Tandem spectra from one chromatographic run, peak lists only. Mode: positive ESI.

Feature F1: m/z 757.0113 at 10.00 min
-----
1) 757.012 (100)
2) 87.046 (23)
3) 203.131 (9)
4) 200.124 (5)
5) 733.509 (3)
6) 734.011 (3)
7) 341.200 (3)
8) 417.254 (2)
9) 145.090 (2)
10) 261.175 (2)
11) 707.471 (2)
12) 229.149 (2)
13) 591.379 (2)
14) 117.094 (2)
-----

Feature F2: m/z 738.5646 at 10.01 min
-----
1) 738.564 (100)
2) 735.468 (32)
3) 736.479 (14)
4) 87.046 (7)
5) 117.093 (6)
6) 216.927 (4)
7) 261.176 (4)
8) 233.173 (3)
-----

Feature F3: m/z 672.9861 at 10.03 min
-----
1) 669.951 (100)
2) 669.445 (68)
3) 157.125 (58)
4) 670.448 (50)
5) 355.266 (37)
6) 671.464 (35)
7) 99.082 (24)
8) 158.129 (20)
9) 671.137 (19)
10) 670.794 (17)
11) 352.846 (14)
12) 175.136 (14)
13) 215.166 (13)
14) 206.144 (12)
-----

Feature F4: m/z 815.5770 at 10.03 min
-----
1) 815.579 (100)
2) 117.094 (9)
3) 175.137 (7)
4) 186.128 (5)
5) 389.256 (5)
6) 447.307 (5)
7) 131.036 (3)
8) 505.341 (3)
9) 737.511 (3)
10) 215.147 (3)
11) 157.126 (3)
12) 291.222 (3)
13) 273.192 (3)
14) 415.342 (3)
-----

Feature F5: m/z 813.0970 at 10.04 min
-----
1) 117.093 (100)
2) 186.128 (90)
3) 175.135 (59)
4) 679.473 (52)
5) 389.258 (45)
6) 233.179 (44)
7) 313.203 (43)
8) 291.223 (39)
9) 563.385 (38)
10) 115.079 (37)
11) 737.510 (37)
12) 505.349 (36)
13) 447.312 (34)
14) 795.558 (31)
-----

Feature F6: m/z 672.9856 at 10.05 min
-----
1) 157.125 (100)
2) 669.946 (86)
3) 669.443 (68)
4) 357.285 (60)
5) 670.449 (58)
6) 99.082 (45)
7) 652.459 (32)
8) 652.955 (28)
9) 670.952 (23)
10) 215.167 (19)
11) 429.287 (16)
12) 87.046 (16)
13) 671.473 (15)
14) 117.093 (14)
-----

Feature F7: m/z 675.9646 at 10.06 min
-----
1) 675.965 (100)
2) 357.286 (22)
3) 157.125 (15)
4) 358.290 (7)
5) 99.084 (6)
6) 652.457 (5)
7) 652.973 (5)
8) 247.173 (4)
9) 87.045 (3)
10) 339.276 (3)
11) 149.140 (2)
12) 429.289 (2)
13) 527.360 (2)
14) 673.496 (2)
-----

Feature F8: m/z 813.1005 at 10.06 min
-----
1) 117.093 (100)
2) 175.136 (74)
3) 233.177 (45)
4) 563.385 (37)
5) 505.347 (37)
6) 186.131 (37)
7) 447.302 (36)
8) 389.262 (31)
9) 157.106 (28)
10) 448.308 (27)
11) 216.926 (25)
12) 99.081 (25)
13) 621.429 (22)
14) 737.511 (19)
-----

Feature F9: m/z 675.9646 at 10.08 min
-----
1) 675.964 (100)
2) 357.287 (28)
3) 157.125 (23)
4) 358.290 (10)
5) 652.460 (9)
6) 443.317 (8)
7) 99.084 (8)
8) 652.958 (6)
9) 469.325 (4)
10) 653.478 (3)
11) 339.282 (3)
12) 261.188 (3)
13) 631.419 (3)
14) 109.103 (3)
-----

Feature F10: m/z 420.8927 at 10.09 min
-----
1) 153.058 (100)
2) 419.361 (12)
3) 154.062 (11)
4) 90.978 (6)
5) 158.967 (6)
6) 125.060 (5)
7) 321.152 (4)
8) 146.984 (3)
9) 226.954 (3)
10) 419.280 (3)
11) 184.893 (3)
12) 216.924 (3)
13) 240.923 (3)
14) 141.060 (3)
-----

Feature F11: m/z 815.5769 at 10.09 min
-----
1) 815.580 (100)
2) 389.259 (10)
3) 621.430 (10)
4) 447.302 (8)
5) 505.342 (8)
6) 679.472 (7)
7) 117.095 (6)
8) 175.136 (6)
9) 785.532 (5)
10) 157.106 (4)
11) 443.314 (4)
12) 563.388 (4)
13) 233.179 (4)
14) 786.530 (4)
-----

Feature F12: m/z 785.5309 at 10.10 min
-----
1) 785.531 (100)
2) 87.046 (26)
3) 203.132 (11)
4) 443.319 (6)
5) 783.051 (4)
6) 145.090 (3)
7) 444.322 (3)
8) 81.033 (2)
9) 261.175 (2)
10) 175.135 (2)
11) 200.124 (2)
12) 762.530 (2)
13) 88.049 (2)
14) 783.541 (2)
-----

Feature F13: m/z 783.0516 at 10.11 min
-----
1) 87.046 (100)
2) 203.132 (32)
3) 200.123 (23)
4) 261.176 (14)
5) 117.094 (12)
6) 145.087 (9)
7) 319.214 (9)
8) 443.319 (9)
9) 763.031 (9)
10) 762.534 (8)
11) 204.133 (8)
12) 341.198 (8)
13) 359.212 (8)
14) 229.146 (7)
-----

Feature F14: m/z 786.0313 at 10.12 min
-----
1) 786.032 (100)
2) 87.046 (23)
3) 203.133 (6)
4) 261.175 (4)
5) 762.530 (3)
6) 200.127 (3)
7) 783.555 (3)
8) 229.147 (2)
9) 81.032 (2)
10) 145.088 (2)
11) 784.059 (2)
12) 417.253 (2)
13) 258.168 (2)
14) 475.299 (2)
-----

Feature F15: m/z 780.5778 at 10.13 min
-----
1) 87.045 (100)
2) 203.131 (44)
3) 145.089 (14)
4) 200.125 (14)
5) 117.093 (12)
6) 319.220 (12)
7) 341.203 (11)
8) 175.139 (11)
9) 229.145 (10)
10) 261.175 (8)
11) 233.178 (7)
12) 475.296 (7)
13) 115.077 (6)
14) 762.523 (6)
-----

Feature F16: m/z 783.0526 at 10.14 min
-----
1) 87.045 (100)
2) 203.130 (29)
3) 117.093 (15)
4) 261.175 (11)
5) 200.126 (11)
6) 233.179 (10)
7) 145.089 (9)
8) 417.255 (8)
9) 341.198 (6)
10) 81.033 (6)
11) 475.296 (6)
12) 99.082 (6)
13) 88.049 (5)
14) 175.135 (5)
-----

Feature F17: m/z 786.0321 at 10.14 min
-----
1) 786.032 (100)
2) 87.046 (22)
3) 203.131 (8)
4) 783.549 (2)
5) 229.146 (2)
6) 145.087 (2)
7) 783.058 (2)
8) 261.175 (2)
9) 200.125 (2)
10) 417.253 (2)
11) 762.532 (2)
12) 341.200 (2)
13) 763.030 (2)
14) 319.215 (2)
-----

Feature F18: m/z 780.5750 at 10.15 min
-----
1) 87.046 (100)
2) 203.131 (38)
3) 261.175 (16)
4) 200.126 (16)
5) 117.093 (14)
6) 175.136 (13)
7) 145.088 (11)
8) 99.084 (8)
9) 229.147 (8)
10) 341.201 (8)
11) 88.048 (7)
12) 233.181 (7)
13) 475.290 (5)
14) 417.251 (5)
-----

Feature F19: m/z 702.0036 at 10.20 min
-----
1) 698.966 (100)
2) 698.464 (64)
3) 699.467 (53)
4) 157.125 (40)
5) 264.272 (31)
6) 226.958 (24)
7) 699.969 (24)
8) 681.479 (16)
9) 99.082 (16)
10) 215.170 (14)
11) 265.276 (10)
12) 158.968 (8)
13) 411.284 (8)
14) 682.003 (8)
-----

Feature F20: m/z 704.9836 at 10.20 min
-----
1) 704.985 (100)
2) 157.126 (19)
3) 226.953 (9)
4) 681.483 (6)
5) 681.986 (6)
6) 429.291 (5)
7) 215.167 (5)
8) 99.086 (5)
9) 115.076 (4)
10) 206.147 (4)
11) 264.271 (4)
12) 200.954 (4)
13) 216.926 (4)
14) 682.485 (4)
-----

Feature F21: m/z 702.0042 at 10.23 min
-----
1) 698.966 (100)
2) 157.125 (61)
3) 698.460 (52)
4) 681.486 (27)
5) 699.465 (24)
6) 226.956 (22)
7) 99.080 (22)
8) 264.274 (18)
9) 215.166 (16)
10) 371.252 (13)
11) 429.289 (12)
12) 87.046 (12)
13) 233.181 (11)
14) 158.965 (11)
-----

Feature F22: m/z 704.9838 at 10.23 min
-----
1) 704.987 (100)
2) 157.126 (22)
3) 681.486 (6)
4) 99.082 (5)
5) 226.956 (5)
6) 429.341 (4)
7) 215.168 (4)
8) 681.977 (3)
9) 158.966 (3)
10) 115.077 (2)
11) 158.129 (2)
12) 206.143 (2)
13) 702.501 (2)
14) 670.434 (2)
-----

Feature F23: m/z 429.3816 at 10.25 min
-----
1) 165.094 (100)
2) 429.377 (63)
3) 177.093 (58)
4) 427.312 (49)
5) 149.099 (43)
6) 205.125 (39)
7) 191.110 (35)
8) 179.109 (27)
9) 163.115 (23)
10) 90.978 (20)
11) 158.968 (19)
12) 219.144 (16)
13) 178.099 (13)
14) 184.894 (9)
-----

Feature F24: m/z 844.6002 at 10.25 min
-----
1) 844.597 (100)
2) 117.094 (16)
3) 175.137 (10)
4) 389.257 (6)
5) 505.339 (6)
6) 563.385 (5)
7) 186.128 (5)
8) 621.433 (5)
9) 99.083 (4)
10) 447.301 (4)
11) 87.045 (4)
12) 233.179 (4)
13) 313.209 (3)
14) 371.245 (3)
-----

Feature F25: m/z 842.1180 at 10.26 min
-----
1) 117.094 (100)
2) 186.128 (64)
3) 175.137 (61)
4) 389.261 (56)
5) 679.473 (49)
6) 233.176 (49)
7) 87.047 (43)
8) 215.149 (43)
9) 447.299 (42)
10) 795.562 (41)
11) 203.131 (39)
12) 563.391 (39)
13) 291.220 (35)
14) 505.351 (30)
-----

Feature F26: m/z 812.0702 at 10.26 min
-----
1) 87.045 (100)
2) 203.133 (41)
3) 117.093 (27)
4) 145.089 (26)
5) 175.135 (23)
6) 261.174 (21)
7) 229.148 (19)
8) 233.180 (16)
9) 417.253 (14)
10) 200.125 (11)
11) 429.340 (11)
12) 319.215 (11)
13) 812.067 (11)
14) 204.134 (10)
-----

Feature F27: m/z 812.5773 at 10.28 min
-----
1) 87.046 (100)
2) 203.131 (33)
3) 117.093 (23)
4) 200.126 (19)
5) 145.088 (14)
6) 261.178 (14)
7) 812.576 (9)
8) 233.180 (9)
9) 229.144 (8)
10) 319.221 (7)
11) 175.138 (6)
12) 341.207 (6)
13) 792.050 (6)
14) 791.555 (6)
-----

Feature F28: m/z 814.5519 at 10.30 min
-----
1) 814.553 (100)
2) 87.045 (21)
3) 203.132 (10)
4) 200.125 (4)
5) 261.174 (3)
6) 229.146 (3)
7) 145.089 (3)
8) 258.171 (2)
9) 417.252 (2)
10) 812.071 (2)
11) 812.581 (2)
12) 81.033 (2)
13) 792.053 (2)
14) 341.202 (1)
-----

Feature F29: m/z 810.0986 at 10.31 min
-----
1) 87.046 (100)
2) 203.131 (44)
3) 261.175 (21)
4) 200.125 (20)
5) 145.089 (14)
6) 417.253 (11)
7) 475.297 (9)
8) 233.178 (9)
9) 117.094 (9)
10) 99.082 (8)
11) 319.220 (8)
12) 229.146 (7)
13) 175.137 (7)
14) 204.135 (6)
-----

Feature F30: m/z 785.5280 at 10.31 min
-----
1) 785.528 (100)
2) 87.046 (25)
3) 457.331 (6)
4) 117.092 (6)
5) 783.218 (6)
6) 226.953 (5)
7) 783.538 (5)
8) 203.134 (5)
9) 698.484 (5)
10) 200.122 (4)
11) 783.060 (4)
12) 229.145 (4)
13) 429.342 (4)
14) 88.049 (4)
-----

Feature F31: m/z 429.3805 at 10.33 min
-----
1) 165.094 (100)
2) 205.126 (22)
3) 163.115 (21)
4) 177.094 (21)
5) 191.109 (18)
6) 427.312 (16)
7) 429.378 (16)
8) 149.098 (13)
9) 166.098 (12)
10) 219.142 (11)
11) 175.116 (7)
12) 137.099 (6)
13) 233.158 (5)
14) 158.968 (5)
-----

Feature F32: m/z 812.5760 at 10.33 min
-----
1) 87.046 (100)
2) 203.132 (37)
3) 200.124 (17)
4) 117.093 (16)
5) 229.147 (14)
6) 261.172 (13)
7) 812.573 (12)
8) 233.178 (12)
9) 341.198 (11)
10) 417.254 (10)
11) 175.137 (10)
12) 145.089 (9)
13) 791.550 (9)
14) 157.124 (8)
-----

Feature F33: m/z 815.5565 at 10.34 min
-----
1) 815.555 (100)
2) 87.046 (36)
3) 203.131 (12)
4) 200.126 (7)
5) 261.176 (7)
6) 791.552 (5)
7) 533.344 (5)
8) 145.088 (5)
9) 417.253 (5)
10) 812.574 (4)
11) 204.133 (3)
12) 229.146 (3)
13) 475.301 (3)
14) 457.333 (3)
-----

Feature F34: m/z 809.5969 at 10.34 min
-----
1) 87.046 (100)
2) 203.131 (42)
3) 200.125 (18)
4) 145.089 (13)
5) 319.220 (12)
6) 261.177 (12)
7) 533.337 (11)
8) 175.138 (10)
9) 117.093 (9)
10) 791.552 (9)
11) 591.381 (9)
12) 204.134 (9)
13) 475.294 (9)
14) 233.178 (9)
-----

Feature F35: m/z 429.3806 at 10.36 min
-----
1) 165.094 (100)
2) 177.094 (19)
3) 163.114 (17)
4) 191.110 (17)
5) 205.126 (17)
6) 429.379 (14)
7) 149.099 (13)
8) 219.142 (12)
9) 166.097 (9)
10) 427.309 (7)
11) 175.114 (5)
12) 233.156 (5)
13) 137.099 (5)
14) 201.132 (4)
-----

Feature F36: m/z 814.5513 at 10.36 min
-----
1) 814.554 (100)
2) 87.046 (21)
3) 203.133 (7)
4) 200.125 (4)
5) 812.575 (3)
6) 157.127 (3)
7) 475.297 (2)
8) 145.088 (2)
9) 319.218 (2)
10) 175.137 (2)
11) 812.077 (2)
12) 261.173 (2)
13) 341.200 (2)
14) 417.254 (2)
-----

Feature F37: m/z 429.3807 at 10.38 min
-----
1) 165.094 (100)
2) 177.094 (19)
3) 205.126 (17)
4) 191.110 (17)
5) 163.115 (16)
6) 429.381 (16)
7) 149.099 (14)
8) 166.097 (10)
9) 219.141 (10)
10) 175.115 (7)
11) 233.156 (6)
12) 137.098 (5)
13) 135.083 (4)
14) 201.133 (4)
-----

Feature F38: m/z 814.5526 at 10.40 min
-----
1) 814.551 (100)
2) 87.046 (27)
3) 203.130 (10)
4) 734.006 (5)
5) 261.173 (4)
6) 812.578 (4)
7) 475.295 (3)
8) 733.503 (3)
9) 812.059 (3)
10) 229.147 (3)
11) 226.952 (3)
12) 792.062 (3)
13) 200.123 (2)
14) 533.335 (2)
-----

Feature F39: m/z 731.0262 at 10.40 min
-----
1) 727.987 (100)
2) 157.125 (92)
3) 727.486 (64)
4) 728.497 (45)
5) 99.084 (22)
6) 226.960 (21)
7) 215.171 (18)
8) 115.078 (18)
9) 729.495 (17)
10) 87.045 (14)
11) 710.503 (12)
12) 206.142 (12)
13) 353.238 (12)
14) 711.009 (11)
-----

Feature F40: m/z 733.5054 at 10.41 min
-----
1) 733.505 (100)
2) 157.126 (8)
3) 226.954 (4)
4) 215.168 (4)
5) 87.045 (4)
6) 710.495 (4)
7) 99.081 (3)
8) 115.078 (3)
9) 353.234 (3)
10) 206.144 (2)
11) 429.284 (2)
12) 158.128 (2)
13) 158.967 (2)
14) 730.510 (2)
-----

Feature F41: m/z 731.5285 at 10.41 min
-----
1) 157.125 (100)
2) 727.987 (59)
3) 728.498 (37)
4) 99.082 (26)
5) 729.502 (22)
6) 87.045 (19)
7) 226.956 (19)
8) 215.169 (17)
9) 117.093 (14)
10) 710.500 (14)
11) 158.967 (13)
12) 206.144 (13)
13) 705.488 (10)
14) 81.032 (10)
-----

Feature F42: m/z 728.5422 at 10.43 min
-----
1) 157.126 (100)
2) 725.173 (35)
3) 725.494 (25)
4) 99.082 (24)
5) 215.166 (22)
6) 87.047 (19)
7) 175.135 (17)
8) 115.078 (15)
9) 117.094 (15)
10) 371.253 (13)
11) 90.980 (12)
12) 685.450 (12)
13) 309.284 (11)
14) 226.958 (10)
-----

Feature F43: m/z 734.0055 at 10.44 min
-----
1) 734.006 (100)
2) 157.124 (12)
3) 226.955 (7)
4) 99.083 (6)
5) 158.967 (5)
6) 731.519 (4)
7) 87.047 (3)
8) 215.168 (3)
9) 115.077 (2)
10) 710.490 (2)
11) 353.233 (2)
12) 429.286 (2)
13) 294.962 (2)
-----

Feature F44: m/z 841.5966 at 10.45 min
-----
1) 87.046 (100)
2) 203.132 (49)
3) 200.126 (37)
4) 261.173 (25)
5) 841.595 (24)
6) 117.093 (24)
7) 145.089 (14)
8) 319.218 (12)
9) 175.137 (10)
10) 258.169 (10)
11) 417.248 (9)
12) 229.148 (9)
13) 233.180 (8)
14) 226.953 (7)
-----

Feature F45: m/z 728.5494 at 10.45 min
-----
1) 157.124 (100)
2) 725.160 (43)
3) 117.093 (41)
4) 725.501 (35)
5) 87.044 (33)
6) 158.966 (30)
7) 710.511 (23)
8) 158.129 (23)
9) 704.974 (22)
10) 133.091 (21)
11) 99.082 (18)
12) 704.483 (18)
13) 115.077 (17)
14) 226.959 (16)
-----

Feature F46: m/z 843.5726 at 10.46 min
-----
1) 843.572 (100)
2) 87.045 (25)
3) 203.132 (8)
4) 841.092 (5)
5) 200.125 (4)
6) 261.174 (3)
7) 841.594 (3)
8) 229.144 (2)
9) 145.088 (2)
10) 417.259 (2)
11) 591.381 (2)
12) 88.049 (2)
13) 81.033 (2)
14) 204.135 (2)
-----

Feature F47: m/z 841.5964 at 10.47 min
-----
1) 87.045 (100)
2) 203.132 (46)
3) 200.125 (24)
4) 261.173 (16)
5) 145.087 (14)
6) 229.146 (12)
7) 841.593 (12)
8) 319.219 (11)
9) 175.134 (9)
10) 258.168 (8)
11) 475.296 (8)
12) 117.093 (8)
13) 233.177 (8)
14) 417.254 (7)
-----

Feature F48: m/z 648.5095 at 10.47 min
-----
1) 615.474 (100)
2) 630.501 (95)
3) 614.465 (69)
4) 632.478 (46)
5) 631.501 (40)
6) 349.174 (40)
7) 616.476 (35)
8) 336.162 (29)
9) 335.157 (26)
10) 646.436 (21)
11) 633.483 (21)
12) 364.200 (20)
13) 350.178 (15)
14) 646.939 (14)
-----

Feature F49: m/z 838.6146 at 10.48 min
-----
1) 87.046 (100)
2) 203.132 (47)
3) 200.125 (31)
4) 117.093 (18)
5) 261.172 (16)
6) 145.088 (15)
7) 175.138 (14)
8) 226.955 (10)
9) 229.146 (10)
10) 417.258 (10)
11) 319.214 (8)
12) 341.199 (8)
13) 359.211 (8)
14) 823.550 (8)
-----

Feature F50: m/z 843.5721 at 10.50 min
-----
1) 843.572 (100)
2) 87.046 (20)
3) 203.132 (7)
4) 200.126 (4)
5) 841.597 (4)
6) 841.092 (3)
7) 261.176 (3)
8) 533.344 (2)
9) 675.505 (2)
10) 341.202 (1)
11) 359.210 (1)
12) 204.137 (1)
13) 117.093 (1)
14) 417.253 (1)
-----

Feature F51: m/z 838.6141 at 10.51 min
-----
1) 87.045 (100)
2) 203.131 (38)
3) 261.175 (18)
4) 200.123 (18)
5) 117.092 (15)
6) 229.146 (13)
7) 233.175 (13)
8) 319.216 (11)
9) 145.088 (11)
10) 341.199 (10)
11) 175.136 (9)
12) 226.955 (9)
13) 417.250 (9)
14) 359.212 (9)
-----

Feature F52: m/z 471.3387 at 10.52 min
-----
1) 471.341 (100)
2) 133.026 (18)
3) 383.293 (5)
4) 90.980 (4)
5) 469.389 (3)
6) 138.911 (3)
-----

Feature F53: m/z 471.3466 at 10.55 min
-----
1) 471.344 (100)
2) 133.025 (58)
3) 383.297 (12)
4) 134.030 (5)
5) 158.969 (4)
6) 107.965 (3)
-----

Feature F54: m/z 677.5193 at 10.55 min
-----
1) 677.520 (100)
2) 471.346 (12)
3) 435.289 (9)
4) 590.485 (9)
5) 675.465 (5)
6) 591.492 (4)
7) 675.961 (4)
8) 472.348 (3)
9) 659.512 (2)
10) 436.292 (2)
11) 294.926 (1)
12) 348.256 (1)
13) 128.035 (1)
14) 640.417 (1)
-----

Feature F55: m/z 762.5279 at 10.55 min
-----
1) 762.524 (100)
2) 157.125 (10)
3) 471.348 (7)
4) 497.366 (6)
5) 87.046 (6)
6) 99.080 (5)
7) 115.076 (4)
8) 699.513 (4)
9) 177.124 (4)
10) 226.953 (4)
11) 371.241 (4)
12) 215.168 (4)
13) 760.553 (4)
14) 158.966 (4)
-----

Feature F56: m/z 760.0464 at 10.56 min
-----
1) 757.012 (100)
2) 756.509 (64)
3) 757.515 (60)
4) 157.125 (47)
5) 699.503 (30)
6) 87.046 (27)
7) 758.011 (21)
8) 200.125 (21)
9) 117.093 (21)
10) 216.925 (20)
11) 497.366 (19)
12) 177.122 (17)
13) 471.350 (15)
14) 175.136 (14)
-----

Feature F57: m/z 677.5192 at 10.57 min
-----
1) 677.518 (100)
2) 471.352 (15)
3) 435.291 (10)
4) 590.487 (10)
5) 675.459 (9)
6) 472.355 (7)
7) 675.967 (7)
8) 591.484 (4)
9) 348.251 (3)
10) 660.520 (2)
11) 216.929 (2)
12) 659.504 (2)
13) 631.409 (2)
14) 675.369 (2)
-----

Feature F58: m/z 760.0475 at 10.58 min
-----
1) 157.125 (100)
2) 756.504 (96)
3) 757.010 (89)
4) 757.509 (69)
5) 99.082 (40)
6) 215.169 (33)
7) 471.357 (27)
8) 177.123 (23)
9) 117.092 (18)
10) 206.145 (16)
11) 226.954 (16)
12) 233.177 (15)
13) 760.051 (14)
14) 758.024 (14)
-----

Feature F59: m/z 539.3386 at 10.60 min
-----
1) 471.351 (100)
2) 104.993 (39)
3) 472.353 (30)
4) 282.286 (10)
5) 411.332 (10)
6) 473.359 (6)
7) 537.265 (6)
8) 184.892 (6)
9) 90.976 (4)
10) 299.309 (4)
-----

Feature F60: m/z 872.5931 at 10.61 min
-----
1) 872.593 (100)
2) 87.045 (21)
3) 203.132 (8)
4) 471.350 (7)
5) 870.113 (6)
6) 200.124 (5)
7) 229.146 (5)
8) 261.174 (4)
9) 145.089 (4)
10) 870.619 (3)
11) 117.094 (3)
12) 287.193 (3)
13) 843.577 (3)
14) 233.177 (3)
-----

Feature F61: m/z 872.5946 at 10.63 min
-----
1) 872.593 (100)
2) 87.045 (20)
3) 203.132 (9)
4) 870.118 (6)
5) 870.618 (5)
6) 200.126 (4)
7) 229.146 (3)
8) 145.087 (3)
9) 417.252 (3)
10) 261.174 (2)
11) 88.049 (2)
12) 117.092 (2)
13) 319.219 (2)
14) 823.558 (2)
-----

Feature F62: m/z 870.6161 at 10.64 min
-----
1) 87.046 (100)
2) 203.131 (33)
3) 200.125 (17)
4) 870.618 (13)
5) 261.177 (12)
6) 117.091 (10)
7) 319.218 (10)
8) 233.179 (9)
9) 145.088 (8)
10) 229.145 (8)
11) 175.134 (8)
12) 258.171 (7)
13) 417.253 (7)
14) 99.083 (7)
-----

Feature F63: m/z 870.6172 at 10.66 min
-----
1) 87.045 (100)
2) 203.132 (45)
3) 200.125 (22)
4) 870.622 (19)
5) 117.093 (19)
6) 145.088 (18)
7) 229.146 (15)
8) 319.219 (13)
9) 261.177 (10)
10) 175.134 (9)
11) 258.170 (9)
12) 226.954 (8)
13) 88.049 (7)
14) 533.336 (7)
-----

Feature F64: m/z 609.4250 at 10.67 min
-----
1) 609.420 (100)
2) 87.046 (11)
3) 309.280 (8)
4) 588.901 (7)
5) 471.352 (7)
6) 200.956 (7)
7) 447.314 (7)
8) 233.176 (6)
9) 327.343 (6)
10) 317.213 (6)
11) 158.966 (5)
12) 607.398 (5)
13) 81.033 (5)
14) 472.344 (5)
-----

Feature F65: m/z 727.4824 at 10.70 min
-----
1) 727.488 (100)
2) 725.493 (29)
3) 226.953 (27)
4) 724.834 (19)
5) 725.168 (18)
6) 158.966 (12)
7) 87.046 (12)
8) 725.832 (9)
9) 216.929 (9)
10) 309.285 (8)
11) 252.884 (7)
12) 90.980 (6)
13) 145.088 (5)
-----

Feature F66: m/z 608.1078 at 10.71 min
-----
1) 605.412 (100)
2) 87.045 (79)
3) 309.283 (70)
4) 563.385 (63)
5) 80.949 (59)
6) 467.309 (54)
7) 216.927 (54)
8) 233.175 (40)
9) 117.091 (39)
10) 606.420 (38)
11) 327.344 (36)
12) 203.131 (35)
13) 313.207 (33)
14) 331.212 (33)
-----

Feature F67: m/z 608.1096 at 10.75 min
-----
1) 605.403 (100)
2) 204.106 (59)
3) 605.445 (53)
4) 563.388 (49)
5) 606.458 (43)
6) 309.285 (39)
7) 505.341 (35)
8) 310.315 (34)
9) 87.046 (33)
10) 448.308 (33)
11) 117.093 (31)
12) 588.396 (30)
13) 175.136 (29)
14) 447.301 (27)
-----

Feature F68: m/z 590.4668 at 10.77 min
-----
1) 590.467 (100)
2) 587.557 (69)
3) 588.561 (36)
4) 576.453 (29)
5) 574.436 (24)
6) 308.134 (23)
7) 577.454 (19)
8) 295.127 (14)
9) 294.115 (13)
10) 158.966 (13)
11) 588.397 (12)
12) 588.895 (11)
13) 588.467 (11)
14) 575.443 (11)
-----

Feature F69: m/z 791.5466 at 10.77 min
-----
1) 791.547 (100)
2) 157.125 (15)
3) 226.955 (5)
4) 789.564 (3)
5) 429.293 (3)
6) 215.174 (3)
7) 177.122 (2)
8) 115.075 (2)
9) 158.130 (2)
10) 788.526 (2)
11) 206.141 (2)
12) 216.927 (2)
13) 769.552 (2)
14) 99.081 (2)
-----

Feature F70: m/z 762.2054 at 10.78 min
-----
1) 87.045 (100)
2) 203.129 (56)
3) 157.123 (46)
4) 226.953 (45)
5) 229.147 (40)
6) 200.125 (31)
7) 117.092 (28)
8) 115.078 (24)
9) 533.337 (24)
10) 145.085 (23)
11) 748.843 (22)
12) 175.131 (21)
13) 185.124 (20)
14) 218.925 (19)
-----

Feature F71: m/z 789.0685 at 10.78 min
-----
1) 786.029 (100)
2) 786.534 (82)
3) 157.126 (77)
4) 785.527 (73)
5) 787.029 (43)
6) 177.124 (24)
7) 763.857 (20)
8) 115.077 (20)
9) 117.093 (19)
10) 429.287 (17)
11) 215.166 (17)
12) 764.199 (16)
13) 226.953 (16)
14) 763.521 (15)
-----

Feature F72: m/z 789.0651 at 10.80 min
-----
1) 786.036 (100)
2) 785.529 (87)
3) 786.532 (85)
4) 157.124 (66)
5) 485.368 (27)
6) 787.030 (25)
7) 216.927 (22)
8) 87.046 (20)
9) 763.862 (18)
10) 763.523 (16)
11) 215.168 (15)
12) 226.952 (15)
13) 273.208 (14)
14) 158.966 (13)
-----

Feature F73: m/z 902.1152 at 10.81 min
-----
1) 902.114 (100)
2) 87.045 (18)
3) 899.140 (7)
4) 899.633 (7)
5) 203.130 (7)
6) 226.955 (5)
7) 200.124 (5)
8) 900.128 (5)
9) 261.177 (5)
10) 229.145 (3)
11) 81.033 (3)
12) 145.089 (3)
13) 309.281 (3)
14) 117.092 (2)
-----

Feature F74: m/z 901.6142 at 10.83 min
-----
1) 901.614 (100)
2) 87.045 (17)
3) 203.132 (9)
4) 200.124 (6)
5) 899.135 (5)
6) 899.630 (4)
7) 145.087 (4)
8) 226.953 (3)
9) 261.176 (3)
10) 319.216 (2)
11) 229.146 (2)
12) 341.199 (2)
13) 81.034 (2)
14) 157.125 (2)
-----

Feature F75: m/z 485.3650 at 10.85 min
-----
1) 485.365 (100)
2) 119.010 (46)
3) 80.949 (10)
4) 411.326 (8)
5) 482.365 (8)
6) 483.340 (7)
7) 104.993 (7)
8) 158.965 (6)
9) 412.322 (6)
10) 184.888 (5)
-----

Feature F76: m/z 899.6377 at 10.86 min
-----
1) 87.045 (100)
2) 203.131 (65)
3) 200.124 (34)
4) 899.643 (31)
5) 117.091 (20)
6) 145.087 (20)
7) 229.147 (18)
8) 309.283 (15)
9) 261.174 (15)
10) 233.178 (14)
11) 204.136 (10)
12) 226.955 (10)
13) 814.541 (9)
14) 319.218 (9)
-----

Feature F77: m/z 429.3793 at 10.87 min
-----
1) 165.093 (100)
2) 177.094 (16)
3) 163.113 (16)
4) 427.307 (13)
5) 166.098 (12)
6) 205.126 (12)
7) 149.098 (12)
8) 164.084 (12)
9) 191.110 (11)
10) 429.379 (10)
11) 219.139 (7)
12) 90.979 (7)
13) 158.967 (6)
14) 137.097 (4)
-----

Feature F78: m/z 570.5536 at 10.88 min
-----
1) 552.545 (100)
2) 284.299 (89)
3) 266.289 (39)
4) 534.528 (38)
5) 553.543 (36)
6) 268.266 (19)
7) 535.538 (13)
8) 570.554 (13)
9) 302.308 (13)
10) 285.299 (12)
11) 567.395 (11)
12) 280.305 (10)
13) 554.545 (10)
14) 97.104 (8)
-----

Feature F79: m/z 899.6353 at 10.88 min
-----
1) 87.046 (100)
2) 203.129 (56)
3) 200.124 (45)
4) 899.634 (35)
5) 117.094 (20)
6) 261.175 (18)
7) 226.955 (16)
8) 145.087 (16)
9) 229.145 (15)
10) 258.167 (13)
11) 99.083 (13)
12) 175.137 (12)
13) 233.178 (12)
14) 319.216 (11)
-----

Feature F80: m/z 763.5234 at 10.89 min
-----
1) 763.521 (100)
2) 87.045 (33)
3) 226.954 (22)
4) 200.126 (12)
5) 203.130 (11)
6) 592.536 (8)
7) 216.925 (8)
8) 261.178 (8)
9) 593.538 (8)
10) 699.508 (7)
11) 158.966 (7)
12) 117.093 (6)
13) 287.186 (6)
14) 319.217 (5)
-----

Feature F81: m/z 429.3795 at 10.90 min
-----
1) 165.093 (100)
2) 427.312 (36)
3) 158.967 (15)
4) 90.979 (14)
5) 191.108 (13)
6) 164.087 (12)
7) 429.380 (10)
8) 149.097 (10)
9) 205.125 (9)
10) 177.093 (9)
11) 166.097 (8)
12) 163.114 (8)
13) 226.956 (8)
14) 219.141 (7)
-----

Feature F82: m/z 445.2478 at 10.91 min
-----
1) 445.248 (100)
2) 399.240 (19)
3) 443.343 (19)
4) 199.076 (14)
5) 443.300 (11)
6) 341.198 (10)
7) 400.244 (10)
8) 80.948 (5)
-----

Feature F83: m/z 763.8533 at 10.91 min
-----
1) 763.854 (100)
2) 87.045 (28)
3) 699.507 (16)
4) 226.953 (15)
5) 203.131 (10)
6) 309.280 (6)
7) 81.033 (6)
8) 145.088 (5)
9) 319.222 (5)
10) 229.145 (5)
11) 341.198 (5)
12) 700.513 (5)
13) 359.207 (4)
14) 510.333 (4)
-----

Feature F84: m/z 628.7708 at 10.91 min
-----
1) 216.141 (100)
2) 628.769 (83)
3) 201.118 (47)
4) 217.146 (37)
5) 158.966 (17)
6) 202.120 (9)
7) 626.466 (9)
8) 226.954 (7)
9) 117.092 (6)
10) 151.077 (6)
11) 310.147 (5)
12) 611.434 (4)
13) 175.137 (4)
14) 233.179 (4)
-----

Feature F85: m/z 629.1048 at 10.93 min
-----
1) 629.105 (100)
2) 216.142 (63)
3) 201.117 (33)
4) 217.147 (31)
5) 158.967 (17)
6) 202.121 (14)
7) 226.956 (10)
8) 474.318 (9)
9) 90.976 (9)
10) 626.465 (8)
11) 586.448 (8)
12) 625.909 (6)
13) 310.154 (6)
14) 530.387 (6)
-----

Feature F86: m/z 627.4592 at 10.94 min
-----
1) 216.142 (100)
2) 201.119 (47)
3) 217.145 (29)
4) 202.122 (15)
5) 610.436 (15)
6) 158.965 (14)
7) 226.954 (13)
8) 586.445 (13)
9) 625.413 (11)
10) 117.092 (10)
11) 474.318 (8)
12) 447.300 (8)
13) 216.925 (7)
14) 530.382 (7)
-----

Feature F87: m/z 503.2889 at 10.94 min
-----
1) 503.289 (100)
2) 457.285 (22)
3) 184.891 (13)
4) 501.348 (10)
5) 458.292 (8)
6) 107.968 (6)
7) 399.239 (5)
8) 185.892 (5)
-----

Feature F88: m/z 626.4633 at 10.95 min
-----
1) 216.141 (100)
2) 201.117 (77)
3) 623.038 (40)
4) 217.147 (34)
5) 158.967 (31)
6) 226.955 (26)
7) 447.297 (23)
8) 202.124 (23)
9) 216.923 (20)
10) 621.426 (18)
11) 610.440 (16)
12) 438.292 (14)
13) 389.256 (13)
14) 467.328 (11)
-----

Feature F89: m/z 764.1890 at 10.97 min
-----
1) 764.191 (100)
2) 226.954 (34)
3) 762.521 (33)
4) 87.045 (30)
5) 158.965 (17)
6) 200.126 (17)
7) 216.926 (15)
8) 117.093 (8)
9) 203.129 (8)
10) 81.034 (8)
11) 261.171 (7)
12) 145.087 (7)
13) 452.294 (7)
14) 341.196 (7)
-----

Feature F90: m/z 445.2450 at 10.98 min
-----
1) 445.247 (100)
2) 399.244 (27)
3) 443.338 (18)
4) 199.077 (11)
5) 400.249 (11)
6) 158.969 (9)
7) 80.949 (8)
8) 90.978 (7)
9) 107.968 (7)
10) 184.888 (6)
11) 299.166 (5)
-----

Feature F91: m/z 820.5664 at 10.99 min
-----
1) 820.564 (100)
2) 157.126 (13)
3) 226.955 (6)
4) 763.524 (5)
5) 99.081 (5)
6) 87.047 (5)
7) 206.145 (5)
8) 215.164 (4)
9) 764.183 (4)
10) 785.519 (3)
11) 177.117 (3)
12) 235.163 (3)
13) 818.588 (3)
14) 216.924 (3)
-----

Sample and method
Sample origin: Mus musculus
Acquired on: maXis
Preparation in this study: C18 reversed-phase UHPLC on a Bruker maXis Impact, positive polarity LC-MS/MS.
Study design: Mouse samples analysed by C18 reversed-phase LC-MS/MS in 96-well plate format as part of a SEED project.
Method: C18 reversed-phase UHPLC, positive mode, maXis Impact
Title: SEED - select analysis files
Accession: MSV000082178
